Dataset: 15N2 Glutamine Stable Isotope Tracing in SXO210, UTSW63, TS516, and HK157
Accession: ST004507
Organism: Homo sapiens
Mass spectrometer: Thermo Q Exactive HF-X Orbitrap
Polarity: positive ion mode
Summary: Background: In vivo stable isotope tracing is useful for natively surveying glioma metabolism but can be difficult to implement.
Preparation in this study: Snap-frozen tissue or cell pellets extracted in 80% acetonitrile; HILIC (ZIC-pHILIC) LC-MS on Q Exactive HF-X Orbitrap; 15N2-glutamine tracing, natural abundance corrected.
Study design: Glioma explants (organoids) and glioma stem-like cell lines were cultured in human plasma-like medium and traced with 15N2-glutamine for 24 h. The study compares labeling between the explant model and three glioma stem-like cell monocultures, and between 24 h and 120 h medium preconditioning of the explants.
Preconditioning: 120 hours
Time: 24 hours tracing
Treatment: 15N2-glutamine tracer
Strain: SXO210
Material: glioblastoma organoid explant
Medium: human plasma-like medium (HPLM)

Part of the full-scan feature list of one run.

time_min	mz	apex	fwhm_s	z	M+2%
4.58	134.121	8.0e5	5	-	-
4.60	74.096	1.2e6	23	-	-
4.62	460.216	3.8e6	8	1	3
4.62	125.071	1.1e6	46	-	-
4.64	114.066	8.1e6	3	-	-
4.64	83.060	5.0e6	10	-	-
4.65	118.086	1.1e7	21	-	-
4.65	124.087	2.7e6	34	-	-
4.65	118.122	1.9e6	21	-	-
4.65	270.154	8.9e5	10	1	-
4.67	218.138	5.4e6	9	1	-
4.69	114.066	3.4e7	8	1	-
4.69	316.175	7.4e6	9	1	1
4.69	86.060	1.4e6	5	-	-
4.69	112.087	1.1e6	37	-	-
4.71	121.039	2.9e6	3	-	-
4.73	114.066	3.9e7	5	1	-
4.73	170.117	1.3e6	8	1	11
4.73	188.128	8.1e5	8	1	-
4.75	188.091	8.0e5	8	-	-
4.77	118.086	1.2e7	6	-	-
4.77	83.060	4.9e6	10	-	-
4.79	139.050	2.2e7	6	1	-
4.79	121.040	1.9e7	6	1	-
4.79	93.045	1.1e6	9	1	-
4.83	121.040	1.9e7	9	1	-
4.83	104.070	8.4e5	14	-	-
4.85	171.113	4.1e6	53	-	-
4.85	95.060	3.1e6	14	1	1
4.87	118.086	1.3e7	7	-	-
4.89	83.060	4.4e6	15	1	-
4.92	130.159	1.5e7	5	-	-
4.92	83.060	4.4e6	6	-	-
4.92	95.060	2.5e6	7	-	-
5.00	74.096	1.5e6	10	-	-
5.02	132.102	9.4e6	7	1	-
5.02	86.096	9.0e5	12	-	-
5.06	88.076	2.6e6	16	-	-
5.10	130.159	6.6e7	5	1	-
5.10	83.060	4.6e6	14	-	-
5.10	171.149	1.3e6	6	-	-
5.14	130.159	7.2e7	10	1	-
5.14	118.086	1.6e7	21	-	-
5.14	134.117	1.9e6	16	-	-
5.14	137.045	1.3e6	10	-	-
5.27	144.982	1.0e6	5	-	-
5.29	118.086	1.5e7	8	-	-
5.29	402.211	4.2e6	10	1	-
5.29	148.097	3.4e6	8	1	-
5.29	74.096	1.7e6	6	-	-
5.35	150.112	6.2e6	8	-	-
5.35	120.102	2.9e6	3	-	-
5.35	114.091	8.1e5	122	-	-
5.37	118.086	1.6e7	5	-	-
5.37	95.060	3.3e6	9	-	-
5.37	124.087	1.5e6	34	-	-
5.37	112.087	1.4e6	19	-	-
5.37	178.122	8.5e5	22	-	-
5.39	74.096	2.0e6	8	-	-
5.39	199.156	1.0e6	26	2	-
5.43	120.102	1.5e7	10	1	-
5.43	83.060	4.6e6	14	-	-
5.47	102.091	1.1e6	13	-	-
5.49	118.086	1.6e7	10	-	-
5.49	144.982	1.1e6	21	-	-
5.53	127.072	1.5e6	9	-	-
5.55	83.060	4.1e6	14	-	-
5.55	134.081	1.3e6	7	-	-
5.58	83.060	4.2e6	6	-	-
5.58	74.096	2.8e6	9	-	-
5.58	112.087	1.1e6	14	-	-
5.60	118.122	4.0e6	26	-	-
5.64	166.086	2.2e6	9	1	-
5.64	120.081	1.0e6	9	1	-
5.66	171.149	1.5e6	53	-	-
5.70	258.170	1.5e7	9	1	1
5.74	118.122	1.0e8	3	-	-
5.74	204.122	4.4e6	7	1	-
5.74	74.096	2.5e6	7	-	-
5.76	118.086	6.5e7	8	1	-
5.78	132.101	3.0e6	8	1	-
5.80	118.122	5.2e8	5	-	-
5.80	86.096	7.6e5	12	-	-
5.82	128.953	8.7e5	34	-	-
5.84	118.125	4.8e6	8	-	-
5.84	118.098	3.3e6	5	1	-
5.84	118.146	3.0e6	9	1	-
5.84	118.147	2.8e6	8	1	-
5.85	100.112	2.0e7	8	1	-
5.85	162.129	2.2e6	10	1	-
5.87	118.122	5.7e8	8	1	-
5.87	119.126	3.6e7	8	1	-
5.87	100.112	2.1e7	9	1	-
5.89	181.028	2.1e6	10	-	-
5.91	118.147	1.7e6	5	-	-
5.93	74.096	1.9e7	5	-	-
5.93	100.112	1.3e7	5	-	-
5.93	164.091	3.4e6	8	1	3
5.95	170.128	4.1e6	8	1	-
5.99	181.028	4.8e6	6	-	-
5.99	115.123	1.7e6	9	1	-
6.01	118.087	1.2e7	17	-	-
6.01	83.060	4.2e6	16	-	-
6.01	133.133	1.4e6	9	1	-
6.09	118.123	3.1e7	8	-	-
6.09	118.086	1.2e7	6	-	-
6.09	104.107	1.2e6	9	1	-
6.11	83.060	4.0e6	5	-	-
6.11	158.154	2.8e6	14	1	-
6.11	128.953	1.0e6	6	-	-
6.22	74.096	2.6e6	9	-	-
6.22	90.091	1.3e6	39	1	-
6.24	118.086	9.6e6	21	-	-
6.24	171.149	1.6e6	52	-	-
6.26	118.123	5.5e6	8	-	-
6.28	118.086	8.3e6	7	-	-
6.32	140.002	9.0e5	20	-	-
6.32	124.087	8.5e5	56	-	-
6.36	129.102	4.4e6	5	1	-
6.36	118.123	3.7e6	6	-	-
6.36	160.901	7.8e5	19	-	-
6.40	129.102	6.5e6	7	1	-
6.44	144.927	2.0e6	55	-	-
6.45	206.991	9.8e5	63	-	-
6.45	160.901	8.7e5	20	-	-
6.47	74.096	4.7e6	10	-	-
6.47	194.117	1.3e6	30	-	-
6.49	128.953	1.6e6	63	-	-
6.51	88.076	1.6e6	9	-	-
6.51	193.118	1.2e6	10	-	-
6.51	144.982	9.4e5	24	-	-
6.53	113.107	6.7e6	8	1	-
6.53	150.112	5.2e6	64	-	-
6.53	83.060	4.1e6	17	-	-
6.53	90.091	1.4e6	14	-	-
6.55	118.086	8.6e6	14	-	-
6.55	74.096	5.5e6	5	-	-
6.57	116.070	2.2e6	3	-	-
6.61	113.107	4.2e6	7	-	-
6.63	116.071	5.8e6	8	1	-
6.63	83.060	3.9e6	22	-	-
6.63	165.050	1.3e6	51	-	-
6.65	118.086	9.3e6	8	-	-
6.65	122.081	1.8e6	8	-	-
6.67	74.096	6.7e6	7	1	-
6.67	83.060	3.2e6	9	-	-
6.69	204.995	2.2e6	63	-	-
6.71	74.096	8.0e6	6	1	-
6.73	140.002	1.5e6	43	-	-
6.77	74.096	5.3e6	5	-	-
6.80	122.081	3.6e6	12	-	-
6.80	88.076	1.7e6	19	-	-
6.80	239.105	1.1e6	8	1	-
6.82	74.096	4.0e6	3	-	-
6.82	171.112	1.1e6	6	1	-
6.88	181.028	1.3e7	58	-	-
6.90	74.096	3.5e7	5	1	-
6.90	120.102	7.7e5	9	-	-
6.92	104.107	4.5e6	5	-	-
6.94	160.901	7.4e5	15	-	-
6.96	162.112	3.1e7	9	1	-
6.96	74.096	2.6e7	6	-	-
6.98	104.107	1.9e7	5	-	-
6.98	95.060	1.8e6	27	-	-
7.00	104.107	3.0e7	7	-	-
7.00	139.050	1.5e7	7	-	-
7.04	122.081	9.4e6	7	-	-
7.04	83.060	4.0e6	6	-	-
7.06	144.927	1.7e6	5	-	-
7.08	104.107	3.3e7	6	1	-
7.08	139.050	1.6e7	6	-	-
7.08	95.060	2.1e6	3	-	-
7.11	83.060	4.5e6	15	-	-
7.13	88.076	2.2e6	24	-	-
7.15	122.081	5.7e7	7	-	-
7.15	171.149	1.4e6	20	-	-
7.17	104.107	2.8e7	15	-	-
7.19	122.081	9.1e7	5	1	-
7.21	118.086	9.9e6	30	-	-
7.21	104.071	4.7e6	9	-	-
7.21	123.084	3.3e6	14	1	-
7.21	106.086	1.3e6	17	-	-
7.25	122.081	8.9e7	8	1	-
7.25	104.107	1.3e7	7	-	-
7.31	144.982	2.3e6	55	-	-
7.33	83.060	3.9e6	5	-	-
7.33	95.060	2.9e6	21	-	-
7.33	171.149	1.4e6	9	-	-
7.35	122.081	4.8e7	21	-	-
7.46	118.086	1.1e7	8	-	-
7.46	150.112	5.3e6	15	-	-
7.46	95.060	3.3e6	22	-	-
7.46	181.028	1.7e6	10	-	-
7.46	112.087	1.4e6	30	-	-
7.46	146.980	8.2e5	13	1	-
7.48	104.070	2.7e6	14	-	-
7.50	118.086	9.4e6	7	-	-
7.50	132.076	1.7e6	6	-	-
7.50	171.149	1.4e6	43	-	-
7.50	171.112	1.3e6	29	-	-
